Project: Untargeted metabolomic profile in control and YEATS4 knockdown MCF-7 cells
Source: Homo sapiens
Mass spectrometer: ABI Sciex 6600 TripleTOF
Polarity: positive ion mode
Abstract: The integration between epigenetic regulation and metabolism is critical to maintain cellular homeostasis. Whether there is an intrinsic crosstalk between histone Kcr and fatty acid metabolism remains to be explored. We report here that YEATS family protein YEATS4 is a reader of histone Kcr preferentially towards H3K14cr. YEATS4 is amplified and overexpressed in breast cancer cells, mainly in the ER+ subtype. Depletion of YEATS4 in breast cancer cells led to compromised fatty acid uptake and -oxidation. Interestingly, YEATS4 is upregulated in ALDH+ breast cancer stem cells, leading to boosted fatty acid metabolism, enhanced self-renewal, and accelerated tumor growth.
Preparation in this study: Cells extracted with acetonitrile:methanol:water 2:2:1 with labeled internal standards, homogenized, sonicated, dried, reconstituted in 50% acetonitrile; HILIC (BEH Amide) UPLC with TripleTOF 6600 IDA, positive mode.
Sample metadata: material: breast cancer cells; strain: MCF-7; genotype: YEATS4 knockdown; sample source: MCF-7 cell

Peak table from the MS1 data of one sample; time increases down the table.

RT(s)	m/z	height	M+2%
161	598.411	1.4e4	-
161	521.363	5.3e3	-
161	452.333	5.0e3	-
161	560.332	4.7e3	-
161	265.115	4.3e3	-
161	393.305	4.1e3	-
161	689.598	3.8e3	-
161	620.394	3.3e3	-
161	477.196	3.1e3	-
161	102.936	2.5e3	-
161	280.104	2.5e3	-
161	573.392	2.4e3	-
161	717.583	2.2e3	-
161	283.127	1.6e3	-
161	169.137	1.6e3	-
161	713.531	1.6e3	-
162	518.344	1.1e4	-
162	542.212	8.4e3	-
162	552.416	5.6e3	-
162	697.554	4.6e3	-
162	311.128	4.2e3	-
162	588.363	2.0e3	-
162	706.569	1.7e3	-
162	358.311	1.6e3	-
162	178.079	1.6e3	-
162	172.093	1.6e3	-
162	503.076	1.6e3	-
162	497.081	4.1e3	-
162	366.292	3.1e3	-
162	1196.139	2.8e3	-
162	263.107	2.8e3	-
162	1192.144	2.0e3	-
162	1194.144	2.0e3	-
162	564.428	2.0e3	-
162	281.109	1.7e3	-
162	718.577	1.6e3	-
162	237.204	1.6e3	-
162	785.212	1.6e3	-
163	568.363	1.1e4	-
163	312.122	9.4e3	-
163	546.375	7.7e3	-
163	647.188	6.5e3	-
163	242.067	6.3e3	-
163	516.330	5.7e3	-
163	534.319	3.7e3	-
163	673.561	3.6e3	-
163	610.209	2.9e3	-
163	646.191	2.7e3	-
163	327.023	2.5e3	-
163	520.182	2.0e3	-
163	228.167	1.6e3	-
163	553.430	1.6e3	-
164	545.365	1.0e4	-
164	502.310	1.0e4	-
164	344.292	8.6e3	-
164	293.114	4.7e3	-
164	570.382	4.4e3	-
164	112.054	4.4e3	-
164	258.118	4.3e3	-
164	332.219	3.2e3	-
164	654.474	2.9e3	-
164	166.091	2.8e3	-
164	394.322	2.4e3	-
164	464.328	1.6e3	-
164	661.559	1.6e3	-
164	478.343	1.6e3	-
164	371.097	9.8e3	-
164	548.393	8.1e3	-
164	538.411	6.5e3	-
164	503.321	5.6e3	-
164	606.470	5.0e3	-
164	102.131	3.4e3	-
164	210.157	2.7e3	-
164	647.537	2.5e3	-
164	416.097	2.3e3	-
164	391.301	2.1e3	-
164	734.589	2.0e3	-
164	607.481	2.0e3	-
164	323.121	2.0e3	-
164	415.106	2.0e3	-
164	507.388	2.0e3	-
164	445.137	1.6e3	-
164	612.210	1.6e3	-
164	206.096	1.6e3	-
164	686.225	1.6e3	-
164	389.110	1.6e3	-
165	294.111	1.5e4	-
165	536.391	1.3e4	-
165	390.103	6.5e3	-
165	628.454	6.2e3	-
165	342.277	4.3e3	-
165	660.091	3.6e3	-
165	758.602	3.5e3	-
165	450.074	3.2e3	-
165	572.069	2.5e3	-
165	719.593	2.5e3	-
165	410.283	2.1e3	-
165	731.575	1.8e3	-
165	147.085	1.8e3	-
165	476.324	1.8e3	-
